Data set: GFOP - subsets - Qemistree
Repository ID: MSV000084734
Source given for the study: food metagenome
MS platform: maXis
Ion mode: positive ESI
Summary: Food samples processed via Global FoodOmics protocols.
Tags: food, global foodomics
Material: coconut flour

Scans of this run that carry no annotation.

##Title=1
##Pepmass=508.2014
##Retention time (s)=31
      m/e Intensity
===================
 120.0806       100
 121.0836         9
 166.0862        98
 167.0897        15
 205.0709         6
 261.0239         6
 325.0831         4
END

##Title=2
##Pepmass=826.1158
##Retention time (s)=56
      m/e Intensity
===================
 188.0701        23
 203.0520         8
 205.0977        12
 622.0290       100
 623.0251        12
 644.0169         4
END

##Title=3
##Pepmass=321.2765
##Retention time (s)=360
      m/e Intensity
===================
 127.0729         9
 139.0740         6
 158.9991         4
 209.1516       100
 210.1540        10
 321.2794        14
END

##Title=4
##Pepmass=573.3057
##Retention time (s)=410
      m/e Intensity
===================
 155.0096        20
 173.0195         7
 239.2363         6
 313.2738       100
 314.2790        24
 335.0696         4
END

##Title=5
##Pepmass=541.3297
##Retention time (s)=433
      m/e Intensity
===================
  86.0962         5
 104.1073        39
 146.9829        18
 184.0757         7
 339.2898        17
 340.2975         6
 475.2161         7
 485.2650       100
 486.2672        17
 504.3380        11
 511.7909         8
 539.3150        18
 541.3254        10
END

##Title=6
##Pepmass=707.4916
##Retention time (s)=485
      m/e Intensity
===================
 247.2116         3
 707.4911       100
END

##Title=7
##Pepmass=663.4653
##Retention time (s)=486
      m/e Intensity
===================
 184.0703         3
 622.0286         5
 663.4638       100
END

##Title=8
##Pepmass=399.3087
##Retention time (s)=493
      m/e Intensity
===================
 133.9737         2
 175.0183        10
 193.0270         2
 231.0766         2
 311.2934         3
 399.3074       100
END

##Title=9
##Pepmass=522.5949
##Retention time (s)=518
      m/e Intensity
===================
 270.3168         3
 487.0934         2
 522.5997       100
END

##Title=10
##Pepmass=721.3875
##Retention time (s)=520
      m/e Intensity
===================
  95.0878         5
 183.1739         4
 184.0738        34
 283.0198       100
 284.0203         6
 439.3803        36
 440.3842        11
 461.3604         5
 603.5333         6
 721.3896        22
END

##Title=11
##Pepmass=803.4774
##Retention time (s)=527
      m/e Intensity
===================
 184.0721         8
 195.0055        14
 603.2969        17
 604.2911         4
 659.5988        13
 661.6143        40
 662.6166        15
 663.6176         9
 800.4755         5
 803.4741       100
END

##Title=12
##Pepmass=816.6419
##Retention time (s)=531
      m/e Intensity
===================
 184.0735       100
 185.0756         8
 631.5662         8
 673.6124        27
 674.6237        14
 675.6202         5
 816.6462         8
END

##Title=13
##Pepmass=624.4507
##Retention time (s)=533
      m/e Intensity
===================
 184.0736        81
 185.0766         5
 540.0059        10
 622.0287       100
END

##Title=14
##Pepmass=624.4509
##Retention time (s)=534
      m/e Intensity
===================
 184.0734        48
 477.9897         4
 540.0075        11
 622.0289       100
END

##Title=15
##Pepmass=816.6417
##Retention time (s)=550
      m/e Intensity
===================
 184.0739       100
 629.5527         4
 631.5650         4
 673.6144        20
 674.6155        12
 816.6462        10
END

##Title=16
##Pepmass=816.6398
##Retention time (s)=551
      m/e Intensity
===================
 184.0737       100
 185.0776         6
 631.5640         5
 673.6152        23
 674.6165        14
 814.6342         4
 816.6460        11
END

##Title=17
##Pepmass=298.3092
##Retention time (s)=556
      m/e Intensity
===================
 102.0911         5
 238.2527         4
 256.2630        77
 257.2668        17
 298.3116       100
END

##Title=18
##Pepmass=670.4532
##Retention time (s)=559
      m/e Intensity
===================
 313.2738         8
 573.4772         6
 575.5051        36
 576.5093        13
 667.4058        11
 668.4025         5
 670.4555       100
END

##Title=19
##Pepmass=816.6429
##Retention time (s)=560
      m/e Intensity
===================
 184.0735       100
 185.0775         6
 631.5641         4
 673.6135        22
 674.6130        12
 816.6439         9
END

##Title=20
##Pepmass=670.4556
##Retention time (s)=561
      m/e Intensity
===================
 337.2781         7
 573.4871         6
 575.4988        24
 576.5089         9
 577.5238         7
 667.3950         9
 668.3984         8
 670.4562       100
END

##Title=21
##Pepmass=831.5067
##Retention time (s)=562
      m/e Intensity
===================
 124.9987         1
 184.0737        20
 185.0789         1
 257.2142         1
 258.2125         1
 285.2395         1
 306.2800         1
 337.2733         1
 573.4930         3
 574.4915         2
 575.4963         2
 603.3016         5
 604.2997         1
 631.3289         4
 632.3281         1
 687.6280        12
 688.6349         7
 689.6334         2
 828.6487         1
 829.0240         1
 829.6475         2
 831.5071       100
END

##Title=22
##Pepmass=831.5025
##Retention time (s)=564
      m/e Intensity
===================
 184.0722       100
 185.0749         4
 573.4882        12
 574.4857        10
 575.5052        18
 576.4993         5
 603.2943         6
 687.6302        56
 688.6305        38
 689.6371        10
 828.6493        12
 829.6464         9
 831.5062        82
END

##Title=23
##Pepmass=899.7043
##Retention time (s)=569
      m/e Intensity
===================
 184.0726        12
 597.4907         6
 598.4970         5
 599.4994         7
 600.5181         6
 601.4977         4
 603.5316         7
 619.4752         9
 621.4949         8
 622.4780         4
 899.7099       100
END

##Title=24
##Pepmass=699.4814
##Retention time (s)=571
      m/e Intensity
===================
  95.0880         6
 109.1005         6
 155.0132         5
 184.0719         5
 263.2371        11
 337.2772        10
 338.2808         7
 598.4872         6
 599.5020        40
 600.5057        22
 601.5226        37
 602.5306         9
 603.5354        32
 604.5402        16
 605.5508         7
 699.4764       100
END

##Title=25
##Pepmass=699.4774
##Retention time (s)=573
      m/e Intensity
===================
 123.1169         4
 133.1026         4
 137.1317         4
 155.0101         5
 175.1472         3
 184.0717         4
 245.2274         4
 263.2380         7
 265.2541         4
 337.2698        10
 339.2824         3
 577.5194         4
 599.5038        49
 600.4998        15
 601.5193        19
 602.5226         5
 603.5327        17
 604.5367         5
 697.4865         3
 699.4788       100
END

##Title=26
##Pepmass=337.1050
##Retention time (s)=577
      m/e Intensity
===================
 256.2642        24
 298.3101       100
 299.3158        14
END

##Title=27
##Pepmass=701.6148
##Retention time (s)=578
      m/e Intensity
===================
  95.0872        10
 109.1030        13
 117.0717         8
 131.0865         5
 135.1173         8
 137.1317         6
 155.0131         9
 263.2295         8
 339.2835         5
 340.2975         5
 341.2991         7
 355.2996        16
 384.3278       100
 385.3308        29
 386.3288         7
 401.3509        54
 402.3526        13
 600.5008        21
 601.5195        33
 602.5228         7
 603.5366        44
 604.5339        14
 605.5494        13
 665.6017        45
 666.6013        11
 698.4731        23
 698.9778        13
 699.4725        18
 699.9741        12
END

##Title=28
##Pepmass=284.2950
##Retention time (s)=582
      m/e Intensity
===================
 266.2862         4
 284.2957       100
END

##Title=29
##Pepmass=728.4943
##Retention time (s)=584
      m/e Intensity
===================
 183.1727         5
 211.2071         5
 257.2127         3
 467.4102        79
 468.4154        23
 469.4114         5
 728.4973       100
END

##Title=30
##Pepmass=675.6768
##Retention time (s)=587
      m/e Intensity
===================
  97.1024         5
 114.0927         4
 128.1087         4
 135.1161         7
 142.1221         4
 149.1328         6
 184.0737        49
 254.2448         4
 303.3054        11
 321.3143        24
 322.3199         5
 338.3419       100
 339.3459        22
 575.5042        10
END

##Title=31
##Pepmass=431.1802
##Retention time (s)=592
      m/e Intensity
===================
 109.1013         9
 197.0159         4
 213.0042         3
 415.1500         5
 416.1543         6
 431.1801       100
END

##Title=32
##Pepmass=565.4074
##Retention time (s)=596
      m/e Intensity
===================
 109.1073         5
 211.1297         7
 281.3103         5
 282.2772        12
 283.2787         5
 299.3072         5
 310.3109        19
 343.2443         8
 355.2846        13
 365.2324         8
 377.2666         7
 427.3463         8
 449.3283        14
 450.3256         5
 563.3738        10
 565.4078       100
END

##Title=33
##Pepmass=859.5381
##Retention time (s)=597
      m/e Intensity
===================
 184.0731         2
 283.0215         2
 285.2404         2
 603.2997         2
 604.3059         1
 604.5388         1
 631.3274         4
 632.3316         2
 659.3526         1
 671.5897         1
 673.6042         1
 674.6251         2
 697.4756         2
 857.5217         2
 859.5385       100
END

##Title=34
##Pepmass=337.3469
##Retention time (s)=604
      m/e Intensity
===================
  71.0890        19
  81.0707        13
  88.0779        31
  95.0868        56
  97.1012        23
 109.1024        35
 123.1158        15
 249.2526        11
 267.2591        11
 337.3448       100
END

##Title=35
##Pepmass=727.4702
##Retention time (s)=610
      m/e Intensity
===================
 603.5277         4
 626.5165         3
 631.5694         5
 704.4609         5
 704.9783         3
 725.4406         3
 725.4957         3
 727.4711       100
END

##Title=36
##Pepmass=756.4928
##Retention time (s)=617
      m/e Intensity
===================
  87.0460         4
 184.0731        29
 417.2487         6
 599.5040         3
 617.5161         3
 631.5638         4
 659.6078         3
 660.5992         4
 733.4927         5
 733.9755         2
 734.4963         3
 756.4899       100
END

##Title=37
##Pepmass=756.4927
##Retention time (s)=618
      m/e Intensity
===================
 157.1149         2
 184.0742        18
 417.2390         2
 475.2898         2
 533.3301         4
 591.3702         2
 599.5081         2
 617.5109         2
 631.5648         3
 649.4129         2
 659.5890         2
 733.4882         6
 733.9880         3
 756.4911       100
END

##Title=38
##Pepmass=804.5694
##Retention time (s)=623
      m/e Intensity
===================
 115.0779         5
 117.0914         5
 157.1208         7
 175.1337         6
 184.0738       100
 185.0749         7
 233.1771         8
 389.2529         9
 447.2967        13
 503.3338         5
 505.3351        12
 506.3340         5
 563.3732         5
 564.3719         5
 621.4112         8
 660.6008         6
 661.6174        17
 679.4653         7
 737.5012         7
 738.5236         4
 784.5906        12
 785.5941         8
 795.5368         5
 802.5978         6
END

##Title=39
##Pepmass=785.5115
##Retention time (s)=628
      m/e Intensity
===================
 184.0738       100
 185.0760         5
 657.5746         5
 785.5129        88
END

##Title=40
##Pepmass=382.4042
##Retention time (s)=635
      m/e Intensity
===================
 186.1880         3
 214.2234         3
 242.2485         3
 310.3088        18
 328.3207        17
 382.4047       100
END
